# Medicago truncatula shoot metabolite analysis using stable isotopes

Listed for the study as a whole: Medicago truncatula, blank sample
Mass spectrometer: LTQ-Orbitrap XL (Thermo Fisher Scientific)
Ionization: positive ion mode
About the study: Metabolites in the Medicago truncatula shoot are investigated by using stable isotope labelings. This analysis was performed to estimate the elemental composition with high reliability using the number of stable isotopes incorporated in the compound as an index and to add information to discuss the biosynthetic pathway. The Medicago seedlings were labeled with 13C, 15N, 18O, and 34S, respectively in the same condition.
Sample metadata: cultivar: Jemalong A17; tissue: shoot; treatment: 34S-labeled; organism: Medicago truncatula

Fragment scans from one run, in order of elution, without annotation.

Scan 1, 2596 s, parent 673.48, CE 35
# above 10% of base peak
425.38, 575.55, 615.62, 641.22, 655.38
# below 10%
263.24, 293.33, 295.27, 407.55, 409.26, 413.54, 461.47, 477.54, 499.69, 511.52, 523.54, 543.25, 567.25, 585.24, 599.60, 609.32, 611.09, 612.94, 613.63, 634.64, 651.28, 653.47, 656.38

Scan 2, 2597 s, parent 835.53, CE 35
# above 10% of base peak
428.55, 433.49, 454.04, 494.40, 541.60, 569.08, 575.69, 579.50, 649.49, 692.65, 693.62, 694.54, 705.23, 708.88, 721.48, 729.57, 743.67, 745.77, 747.39, 750.60, 772.93, 773.89, 774.70, 775.66, 776.42, 790.75, 816.77, 817.46

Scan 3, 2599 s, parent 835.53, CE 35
# above 10% of base peak
470.33, 575.60, 647.59, 693.33, 694.36, 736.76, 745.32, 773.41, 774.65, 775.61, 816.41, 817.48
# below 10%
303.19, 367.41, 453.31, 476.40, 578.53, 579.43, 637.07, 650.46, 679.71, 691.71, 737.76, 750.80, 771.88, 789.65, 799.58, 818.71

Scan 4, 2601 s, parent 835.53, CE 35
# above 10% of base peak
419.35, 453.59, 503.36, 561.61, 575.53, 577.09, 579.44, 649.69, 691.66, 692.77, 693.46, 694.44, 705.40, 719.63, 721.55, 745.50, 750.51, 773.83, 774.58, 775.54, 776.55, 789.73, 791.99, 795.68, 799.52, 816.27, 817.46, 818.48

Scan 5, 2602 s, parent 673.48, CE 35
# above 10% of base peak
575.58, 655.23
# below 10%
263.40, 297.56, 319.61, 331.46, 363.27, 383.10, 385.34, 389.35, 393.08, 395.06, 409.26, 413.50, 420.57, 425.62, 435.26, 445.29, 465.43, 585.61, 588.06, 601.55, 613.44, 615.57, 629.43, 630.54, 641.41, 656.16

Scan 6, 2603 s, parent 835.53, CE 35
# above 10% of base peak
282.10, 454.55, 478.48, 519.16, 551.58, 575.46, 579.32, 591.36, 673.59, 692.90, 693.61, 694.54, 712.65, 715.64, 721.13, 737.30, 745.55, 750.94, 772.03, 773.29, 774.52, 775.55, 776.53, 783.96, 789.48, 791.12, 816.90, 817.55

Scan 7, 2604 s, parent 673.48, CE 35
# above 10% of base peak
575.57, 655.56
# below 10%
239.24, 333.47, 336.88, 341.34, 361.19, 367.45, 399.33, 403.46, 407.41, 411.22, 417.00, 425.44, 486.74, 532.47, 543.41, 557.44, 613.45, 615.49, 627.21, 628.03, 629.59, 637.26, 638.21, 641.18, 653.95, 654.56

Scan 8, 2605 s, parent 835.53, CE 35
# above 10% of base peak
317.29, 431.54, 512.43, 521.29, 525.71, 575.66, 578.47, 629.56, 648.41, 672.48, 692.97, 693.69, 694.58, 707.35, 750.50, 772.29, 774.54, 775.49, 776.40, 789.31, 816.52, 817.44, 818.73
# below 10%
255.24, 357.18, 453.55, 747.41, 777.34

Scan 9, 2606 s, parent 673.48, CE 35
# above 10% of base peak
575.52, 655.42
# below 10%
237.15, 239.33, 245.22, 263.41, 297.16, 313.37, 319.35, 351.82, 411.38, 417.44, 425.49, 445.11, 469.18, 475.61, 518.44, 535.56, 537.37, 543.37, 566.91, 599.48, 606.89, 613.69, 615.50, 627.23, 641.25, 653.41

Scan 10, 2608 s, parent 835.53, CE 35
# above 10% of base peak
268.43, 453.96, 525.59, 534.71, 540.63, 547.35, 575.50, 579.40, 605.51, 623.46, 647.10, 652.44, 661.54, 671.06, 692.84, 693.62, 694.65, 721.51, 737.83, 747.65, 772.60, 773.71, 775.06, 776.26, 777.10, 789.68, 816.95, 817.60

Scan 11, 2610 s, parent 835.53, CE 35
# above 10% of base peak
411.45, 433.23, 478.52, 495.44, 517.06, 552.10, 575.61, 605.71, 648.57, 649.55, 651.68, 679.59, 681.67, 691.86, 692.67, 693.52, 694.67, 721.54, 772.36, 773.15, 774.20, 775.52, 776.35, 789.60, 802.74, 815.16, 816.94, 817.69

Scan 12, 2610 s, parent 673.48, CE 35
# above 10% of base peak
575.55, 599.42, 655.36
# below 10%
201.48, 347.41, 359.25, 367.19, 369.39, 395.56, 427.38, 429.56, 478.40, 483.43, 514.19, 520.75, 543.35, 557.26, 567.36, 587.55, 597.50, 613.48, 614.32, 615.55, 627.21, 629.59, 652.77, 653.52, 656.39

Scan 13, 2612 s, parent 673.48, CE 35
# above 10% of base peak
575.55, 615.46, 655.42
# below 10%
211.12, 215.35, 311.30, 363.38, 365.49, 369.24, 377.20, 393.36, 397.51, 398.99, 425.40, 461.11, 467.45, 534.71, 566.99, 586.45, 599.41, 613.60, 628.65, 629.67, 637.27, 641.41, 651.48, 654.78, 656.93

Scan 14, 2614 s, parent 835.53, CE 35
# above 10% of base peak
278.74, 542.44, 555.39, 569.36, 575.52, 579.37, 604.37, 648.49, 652.55, 691.67, 692.92, 693.68, 694.71, 703.41, 709.68, 721.58, 735.83, 750.36, 761.53, 773.49, 774.54, 775.70, 776.66, 791.95, 799.42, 807.27, 816.21, 817.74

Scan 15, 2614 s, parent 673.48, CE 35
# above 10% of base peak
575.58, 655.39
# below 10%
251.16, 279.37, 285.54, 325.38, 351.53, 369.35, 411.39, 417.35, 425.44, 437.50, 483.59, 543.24, 574.95, 585.27, 587.57, 592.50, 597.34, 599.24, 615.30, 629.48, 637.41, 653.11, 654.41

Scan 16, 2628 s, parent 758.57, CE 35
# above 10% of base peak
437.22, 457.26, 465.30, 478.42, 496.47, 502.68, 503.50, 535.54, 553.52, 555.15, 564.94, 575.55, 585.27, 615.71, 617.63, 654.11, 697.42, 715.27, 738.47, 739.58, 740.95
# below 10%
520.12, 533.20, 536.47, 576.58, 621.27, 661.57, 712.74

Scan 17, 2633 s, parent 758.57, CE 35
# above 10% of base peak
465.35, 466.33, 503.43, 535.40, 536.47
# below 10%
247.53, 259.34, 442.35, 455.59, 467.47, 478.62, 496.42, 497.43, 504.43, 521.89, 537.46, 580.77, 617.54, 618.54, 619.65, 662.85, 689.47, 690.33, 715.76, 716.59, 724.67, 741.91, 743.18

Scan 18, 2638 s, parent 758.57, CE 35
# above 10% of base peak
465.25, 466.39, 478.65, 479.62, 496.35, 497.49, 503.51, 535.35, 536.33, 741.66
# below 10%
314.32, 357.33, 504.45, 565.48, 570.54, 576.64, 604.06, 616.60, 617.73, 618.59, 619.58, 621.02, 630.87, 631.57, 689.60, 713.73, 716.20, 717.46

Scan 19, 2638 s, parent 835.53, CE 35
# above 10% of base peak
479.57, 486.41, 575.50, 578.64, 579.56, 592.37, 604.51, 606.35, 633.72, 655.30, 663.63, 673.15, 683.53, 693.08, 693.77, 694.65, 750.58, 772.82, 773.66, 775.66, 776.54, 778.08, 789.20, 798.45, 799.40, 816.66, 817.49, 818.87

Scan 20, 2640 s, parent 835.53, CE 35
# above 10% of base peak
468.68, 487.38, 519.37, 523.73, 552.50, 575.49, 578.50, 579.45, 637.51, 648.59, 655.71, 692.33, 693.43, 694.46, 705.79, 720.66, 737.60, 759.35, 773.60, 774.63, 775.48, 776.72, 791.65, 793.64, 800.04, 816.61, 817.47, 818.39

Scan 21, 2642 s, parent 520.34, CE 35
# above 10% of base peak
184.11, 502.47

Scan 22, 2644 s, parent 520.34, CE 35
# above 10% of base peak
184.09, 502.43

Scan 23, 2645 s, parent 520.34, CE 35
# above 10% of base peak
184.09, 502.44

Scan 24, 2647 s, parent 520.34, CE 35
# above 10% of base peak
184.07, 502.39

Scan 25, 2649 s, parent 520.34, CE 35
# above 10% of base peak
184.05, 502.44

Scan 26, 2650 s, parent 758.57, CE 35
# above 10% of base peak
261.08, 277.43, 285.24, 351.37, 353.03, 445.06, 461.16, 470.80, 478.69, 496.50, 502.53, 503.44, 529.77, 610.54, 615.59, 617.53, 659.58, 673.49, 679.76, 705.16, 708.78, 714.37, 715.61, 716.35, 717.23, 735.08, 738.45, 740.21

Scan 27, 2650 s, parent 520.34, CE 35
# above 10% of base peak
184.12, 502.44

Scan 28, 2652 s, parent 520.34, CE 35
# above 10% of base peak
184.06, 502.44

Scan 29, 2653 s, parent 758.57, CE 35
# above 10% of base peak
251.17, 261.40, 265.30, 289.14, 307.03, 433.80, 459.68, 471.65, 475.39, 478.62, 496.38, 502.68, 503.54, 597.60, 599.86, 600.74, 615.64, 617.49, 629.53, 671.63, 713.57, 721.50, 722.48, 729.66, 739.45, 740.32, 740.98, 741.71

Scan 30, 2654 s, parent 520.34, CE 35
# above 10% of base peak
184.06, 502.40

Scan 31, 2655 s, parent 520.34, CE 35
# above 10% of base peak
184.10, 502.42

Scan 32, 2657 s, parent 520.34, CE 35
# above 10% of base peak
184.07, 502.46

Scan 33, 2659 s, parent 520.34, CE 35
# above 10% of base peak
184.07, 502.41

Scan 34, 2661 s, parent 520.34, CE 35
# above 10% of base peak
184.08, 502.40

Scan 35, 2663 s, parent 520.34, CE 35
# above 10% of base peak
184.07, 502.41

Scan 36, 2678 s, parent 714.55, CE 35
# above 10% of base peak
534.40, 572.95, 573.73, 599.60, 600.67, 601.57, 602.54, 615.69, 616.72, 695.72, 696.44, 697.53
# below 10%
303.31, 313.31, 317.41, 320.83, 351.15, 409.67, 431.43, 456.55, 457.40, 459.35, 463.21, 552.64, 571.73, 583.63, 584.42, 678.70

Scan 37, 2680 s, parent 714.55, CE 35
# above 10% of base peak
534.44, 572.68, 573.53, 599.67, 601.49, 602.52, 695.73, 696.40, 697.36
# below 10%
287.34, 313.35, 329.39, 375.43, 403.29, 456.44, 457.20, 462.95, 479.24, 570.27, 571.53, 615.48, 616.40, 629.49, 634.45, 667.24, 677.47, 678.80, 704.48

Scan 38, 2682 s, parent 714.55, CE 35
# above 10% of base peak
573.43, 599.61, 601.50, 602.52, 695.81, 696.44, 697.43
# below 10%
287.24, 353.24, 367.45, 407.76, 423.17, 457.43, 463.40, 464.40, 475.39, 479.31, 508.46, 534.30, 574.04, 598.73, 600.62, 615.94, 616.67, 641.08, 641.92, 642.64, 678.21

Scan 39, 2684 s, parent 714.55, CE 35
# above 10% of base peak
463.48, 534.48, 572.68, 573.51, 600.90, 601.59, 602.71, 696.36, 697.47
# below 10%
313.34, 351.36, 375.45, 462.66, 464.30, 475.40, 479.43, 507.46, 552.37, 571.72, 583.66, 599.53, 615.64, 616.56, 641.65, 655.61, 656.57, 678.48, 698.41

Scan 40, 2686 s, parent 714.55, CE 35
# above 10% of base peak
463.49, 573.50, 599.52, 601.48, 602.59, 695.65, 696.49, 697.54
# below 10%
287.35, 317.32, 331.26, 347.42, 375.36, 391.41, 435.15, 459.29, 472.25, 479.40, 480.77, 507.46, 534.46, 571.47, 572.60, 574.65, 615.70, 641.40, 677.66, 679.04

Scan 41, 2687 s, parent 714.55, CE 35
# above 10% of base peak
463.40, 479.34, 572.75, 573.57, 599.38, 601.62, 602.67, 641.49, 696.44, 697.44
# below 10%
243.13, 257.33, 313.48, 331.40, 375.42, 376.75, 391.52, 435.69, 457.28, 464.35, 507.34, 534.54, 571.49, 600.53, 642.53, 669.00, 679.80, 695.49

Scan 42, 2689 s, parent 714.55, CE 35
# above 10% of base peak
463.43, 534.46, 572.85, 573.61, 599.65, 601.48, 602.59, 695.73, 696.48, 697.51
# below 10%
287.24, 313.35, 317.28, 347.33, 375.29, 419.30, 436.67, 456.21, 459.28, 464.51, 475.36, 479.47, 507.43, 571.41, 615.61, 616.59, 641.46, 669.57

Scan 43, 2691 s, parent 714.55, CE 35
# above 10% of base peak
463.48, 534.51, 552.19, 572.85, 573.62, 599.57, 601.57, 602.54, 695.76, 696.50, 697.52
# below 10%
243.17, 287.31, 313.39, 331.33, 333.50, 375.34, 391.32, 409.40, 435.35, 456.49, 479.31, 480.37, 571.80, 600.63, 616.07, 616.72, 643.51

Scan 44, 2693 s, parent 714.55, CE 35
# above 10% of base peak
534.55, 573.41, 599.40, 601.54, 602.61, 695.66, 696.44, 697.38
# below 10%
287.14, 302.27, 313.27, 317.55, 347.40, 371.54, 375.25, 392.80, 405.30, 463.34, 570.36, 571.58, 600.33, 615.48, 617.26, 641.72, 667.89, 670.40, 677.42, 678.80

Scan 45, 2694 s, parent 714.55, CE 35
# above 10% of base peak
534.34, 573.57, 599.50, 601.49, 602.59, 695.83, 696.49, 697.53
# below 10%
317.38, 331.28, 391.51, 431.63, 435.45, 463.38, 476.47, 479.44, 551.85, 552.61, 571.42, 572.44, 587.66, 615.51, 616.58, 629.71, 630.40, 670.77, 671.51

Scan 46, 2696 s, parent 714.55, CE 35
# above 10% of base peak
534.47, 573.41, 601.61, 602.63, 696.36, 697.65
# below 10%
312.99, 335.58, 375.19, 432.86, 439.32, 456.23, 483.37, 552.01, 571.36, 572.61, 581.67, 599.61, 600.66, 616.49, 641.21, 669.49, 670.61

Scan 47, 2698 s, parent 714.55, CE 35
# above 10% of base peak
534.59, 573.41, 601.61, 602.65, 695.72, 696.44
# below 10%
313.28, 321.37, 367.41, 405.38, 431.40, 552.03, 571.72, 587.32, 598.97, 599.76, 600.73, 615.62, 616.65, 634.69, 654.23, 669.56, 670.53, 697.48

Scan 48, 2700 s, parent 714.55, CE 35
# above 10% of base peak
573.48, 601.39, 669.82, 695.81, 696.47, 697.56
# below 10%
313.34, 458.47, 475.16, 534.49, 541.05, 552.34, 571.41, 572.57, 599.67, 602.69, 615.73, 654.52, 670.83, 677.55, 678.70, 698.66

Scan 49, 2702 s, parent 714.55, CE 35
# above 10% of base peak
534.44, 572.70, 573.58, 601.52, 669.69, 696.36
# below 10%
313.49, 343.52, 402.25, 421.32, 508.66, 551.61, 583.55, 599.65, 602.53, 615.56, 616.58, 641.41, 666.73, 670.64, 678.85, 697.50, 698.57

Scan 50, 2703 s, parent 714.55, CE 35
# above 10% of base peak
573.51, 601.43, 696.36
# below 10%
317.30, 534.32, 552.03, 571.34, 572.49, 586.27, 599.64, 602.60, 616.45, 669.45, 670.39, 678.66, 697.30, 698.20

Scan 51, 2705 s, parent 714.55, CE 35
# above 10% of base peak
534.43, 573.44, 601.66, 602.68, 669.44, 696.38, 697.45
# below 10%
313.30, 340.43, 379.34, 393.49, 405.27, 431.29, 433.83, 459.31, 487.26, 488.36, 516.39, 571.52, 599.62, 600.52, 615.12, 616.55, 627.62, 629.86, 653.44, 670.63, 678.24
